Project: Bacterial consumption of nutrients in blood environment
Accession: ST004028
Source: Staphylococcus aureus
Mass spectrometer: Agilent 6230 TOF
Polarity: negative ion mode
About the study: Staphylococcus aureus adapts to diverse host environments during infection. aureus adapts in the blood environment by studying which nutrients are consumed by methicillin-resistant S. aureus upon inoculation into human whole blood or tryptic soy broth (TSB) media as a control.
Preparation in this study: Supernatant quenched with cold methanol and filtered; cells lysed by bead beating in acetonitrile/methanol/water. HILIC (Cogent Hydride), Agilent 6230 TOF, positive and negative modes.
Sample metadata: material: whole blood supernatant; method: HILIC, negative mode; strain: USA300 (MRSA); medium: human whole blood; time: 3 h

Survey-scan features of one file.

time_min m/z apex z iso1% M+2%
3.74 222.909 7.7e3 - - -
3.75 92.927 2.0e4 - - -
3.75 383.142 8.7e3 - - -
3.75 168.992 6.5e3 - - -
3.75 117.927 6.5e3 - - -
3.77 116.929 3.5e4 - - -
3.77 235.958 2.4e4 - - -
3.77 111.863 1.1e4 - - -
3.77 173.048 1.0e4 - - -
3.77 254.923 8.3e3 - - -
3.77 183.024 8.2e3 - - -
3.77 173.004 7.6e3 - - -
3.77 394.836 6.6e3 - - -
3.79 187.008 8.6e3 - - -
3.80 264.937 1.4e4 - - -
3.80 369.117 8.8e3 - - -
3.80 215.874 8.1e3 - - -
3.82 255.821 1.2e4 - - -
3.82 170.942 1.0e4 - - -
3.82 369.122 9.9e3 - - -
3.82 270.913 9.5e3 - - -
3.82 251.077 7.0e3 - - -
3.84 439.242 9.5e3 - - -
3.84 195.932 8.8e3 - - -
3.84 351.066 7.6e3 - - -
3.85 170.832 1.3e4 - - -
3.85 181.946 6.9e3 - - -
3.85 223.047 6.2e3 - - -
3.87 241.940 2.8e4 - - -
3.87 379.086 9.9e3 - - -
3.87 174.966 9.2e3 - - -
3.87 286.936 6.4e3 - - -
3.87 341.196 6.2e3 - - -
3.89 94.924 1.3e4 - - -
3.89 103.001 1.0e4 - - -
3.89 162.968 8.1e3 - - -
3.90 219.958 3.0e4 - - -
3.90 172.833 1.2e4 - - -
3.90 215.918 1.1e4 - - -
3.90 187.006 8.7e3 - - -
3.90 162.966 8.1e3 - - -
3.92 240.935 1.1e4 - - -
3.92 171.005 9.5e3 - - -
3.92 392.819 6.5e3 - - -
3.94 216.921 2.8e4 - - -
3.94 236.925 1.1e4 - - -
3.94 320.917 1.1e4 - - -
3.94 172.048 8.6e3 - - -
3.94 270.918 8.5e3 - - -
3.94 841.537 8.4e3 - - -
3.94 445.132 6.4e3 - - -
3.95 111.859 1.1e4 - - -
3.95 157.976 9.4e3 - - -
3.95 267.117 9.0e3 - - -
3.95 235.090 6.9e3 - - -
3.95 248.042 6.9e3 - - -
3.97 282.994 1.2e4 - - -
3.97 209.019 8.8e3 - - -
3.99 321.914 1.6e4 - - -
3.99 379.154 8.2e3 - - -
3.99 118.928 8.0e3 - - -
3.99 391.186 6.7e3 - - -
3.99 374.881 6.4e3 - - -
4.00 296.893 1.7e4 - - -
4.00 162.838 1.6e4 - - -
4.00 840.532 1.3e4 - - -
4.00 291.918 1.2e4 - - -
4.00 1037.988 9.3e3 - - -
4.00 254.930 9.2e3 - - -
4.00 230.010 8.5e3 - - -
4.00 420.129 7.5e3 - - -
4.00 236.091 6.3e3 - - -
4.02 293.910 2.2e4 - - -
4.02 198.923 1.4e4 - - -
4.02 278.903 1.3e4 - - -
4.02 160.965 1.3e4 - - -
4.02 222.950 1.3e4 - - -
4.02 368.906 8.4e3 - - -
4.02 248.038 8.2e3 - - -
4.02 525.230 8.0e3 - - -
4.02 369.110 7.3e3 - - -
4.02 270.056 7.0e3 - - -
4.02 351.056 6.1e3 - - -
4.04 176.945 2.9e4 - - -
4.04 178.942 2.3e4 - - -
4.04 842.540 1.5e4 - - -
4.04 255.031 1.3e4 - - -
4.04 814.516 7.8e3 - - -
4.04 277.908 7.1e3 - - -
4.04 902.522 6.7e3 - - -
4.04 260.911 6.3e3 - - -
4.05 301.925 2.3e4 - - -
4.05 824.544 1.0e4 - - -
4.05 318.920 8.9e3 - - -
4.07 296.977 8.1e3 - - -
4.09 133.947 1.3e4 - - -
4.09 189.005 1.2e4 - - -
4.09 301.073 1.1e4 - - -
4.09 295.900 1.1e4 - - -
4.10 238.924 1.9e4 - - -
4.10 278.113 1.4e4 - - -
4.10 133.921 1.3e4 - - -
4.10 232.936 8.4e3 - - -
4.10 390.866 7.1e3 - - -
4.12 303.921 1.5e4 - - -
4.12 874.491 8.4e3 1 60 -
4.12 174.972 8.1e3 - - -
4.12 225.054 6.3e3 - - -
4.14 878.531 1.3e4 1 57 -
4.14 333.060 9.5e3 - - -
4.14 936.492 7.3e3 - - -
4.14 374.884 6.5e3 - - -
4.15 514.323 3.4e4 1 34 -
4.15 843.547 1.2e4 1 76 -
4.15 232.939 9.5e3 - - -
4.15 202.099 8.8e3 - - -
4.15 566.158 6.5e3 - - -
4.17 549.166 2.8e4 1 33 -
4.17 160.841 1.7e4 - - -
4.17 268.905 6.5e3 - - -
4.19 258.916 1.5e4 - - -
4.19 617.154 1.1e4 - - -
4.19 607.127 7.8e3 - - -
4.19 597.102 7.8e3 - - -
4.20 256.925 1.7e4 - - -
4.20 224.046 1.2e4 - - -
4.20 252.016 1.1e4 - - -
4.20 356.895 9.9e3 - - -
4.22 146.027 2.6e4 - - -
4.22 244.013 1.4e4 - - -
4.22 854.579 9.4e3 - - -
4.22 351.057 8.4e3 - - -
4.22 218.956 8.2e3 - - -
4.22 1037.988 8.2e3 - - -
4.22 277.907 7.0e3 - - -
4.22 362.943 6.9e3 - - -
4.23 158.990 2.5e4 - - -
4.23 246.007 1.2e4 - - -
4.23 162.959 6.9e3 - - -
4.23 245.030 6.9e3 - - -
4.23 207.012 6.2e3 - - -
4.25 850.556 2.1e4 1 50 -
4.25 299.925 7.6e3 - - -
4.27 852.569 1.7e4 - - -
4.27 223.949 1.6e4 - - -
4.27 283.001 1.5e4 - - -
4.27 135.025 1.3e4 - - -
4.27 216.028 7.9e3 - - -
4.27 918.541 7.2e3 1 62 -
4.27 375.184 7.1e3 - - -
4.27 239.058 6.4e3 - - -
4.27 489.126 6.1e3 - - -
4.28 198.924 1.4e4 - - -
4.28 222.947 1.4e4 - - -
4.30 633.325 2.3e4 1 39 -
4.30 391.183 1.1e4 - - -
4.30 171.003 6.7e3 - - -
4.32 222.050 2.8e4 - - -
4.32 242.046 1.5e4 - - -
4.32 853.574 9.8e3 - - -
4.32 280.105 6.1e3 - - -
4.33 364.163 1.6e4 - - -
4.33 1021.573 1.2e4 - - -
4.33 366.159 6.9e3 - - -
4.33 289.132 6.7e3 - - -
4.35 348.167 1.4e4 - - -
4.35 225.002 8.4e3 - - -
4.35 1023.490 6.1e3 - - -
4.35 920.554 6.1e3 - - -
4.37 884.518 1.3e4 1 60 -
4.37 952.504 7.9e3 - - -
4.37 954.512 7.5e3 - - -
4.38 829.576 1.8e4 - - -
4.38 819.543 1.7e4 - - -
4.38 962.529 9.6e3 1 65 -
4.38 876.500 8.4e3 - - -
4.38 246.013 6.9e3 - - -
4.40 894.546 2.3e4 1 57 -
4.40 1022.497 1.0e4 - - -
4.40 356.903 1.0e4 - - -
4.43 138.018 1.2e4 - - -
4.43 245.026 7.2e3 - - -
4.43 338.908 6.1e3 - - -
4.45 229.997 1.6e4 - - -
4.45 800.542 1.2e4 1 65 -
4.45 886.527 1.1e4 1 67 43
4.45 340.205 7.9e3 - - -
4.47 514.323 3.5e4 1 32 -
4.47 189.002 1.1e4 - - -
4.48 256.937 1.4e4 - - -
4.48 217.026 1.4e4 - - -
4.48 565.320 1.2e4 1 35 -
4.50 283.005 1.5e4 - - -
4.50 820.549 1.1e4 - - -
4.50 99.970 1.0e4 - - -
4.50 216.026 9.4e3 - - -
4.50 259.040 8.1e3 - - -
4.52 300.065 2.3e4 - - -
4.52 896.559 1.1e4 1 55 -
4.55 143.981 3.0e4 - - -
